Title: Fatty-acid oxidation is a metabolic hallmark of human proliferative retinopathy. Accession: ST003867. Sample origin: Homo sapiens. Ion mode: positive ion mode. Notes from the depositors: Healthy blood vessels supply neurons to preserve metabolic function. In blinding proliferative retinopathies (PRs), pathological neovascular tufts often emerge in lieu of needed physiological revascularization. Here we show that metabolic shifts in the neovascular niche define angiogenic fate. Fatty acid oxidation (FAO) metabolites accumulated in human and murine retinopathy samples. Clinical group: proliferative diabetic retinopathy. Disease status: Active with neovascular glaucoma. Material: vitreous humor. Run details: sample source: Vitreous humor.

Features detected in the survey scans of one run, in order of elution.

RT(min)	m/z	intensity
1.92	444.308	1.7e5
1.92	459.249	1.3e5
1.93	212.020	1.6e6
1.93	421.232	4.9e5
1.93	352.357	3.2e5
1.93	703.707	2.0e5
1.93	176.107	2.0e5
1.94	415.197	1.6e6
1.94	303.305	4.5e5
1.94	415.188	4.0e5
1.94	105.070	3.4e5
1.94	177.164	2.2e5
1.94	367.201	1.9e5
1.95	84.584	1.1e6
1.95	724.527	8.7e5
1.95	128.107	7.1e5
1.95	218.118	6.5e5
1.95	339.050	6.0e5
1.95	260.149	5.2e5
1.95	275.258	5.1e5
1.95	278.160	4.2e5
1.95	337.638	3.6e5
1.95	184.170	3.5e5
1.95	145.101	3.3e5
1.95	268.263	3.3e5
1.95	84.835	2.8e5
1.95	75.074	2.4e5
1.95	337.632	1.6e5
1.96	254.211	1.7e6
1.96	256.227	1.1e6
1.96	237.185	1.1e6
1.96	245.175	1.1e6
1.96	409.175	9.3e5
1.96	147.117	8.8e5
1.96	149.132	8.1e5
1.96	224.164	7.4e5
1.96	272.222	5.6e5
1.96	240.232	5.2e5
1.96	772.512	5.1e5
1.96	192.151	4.9e5
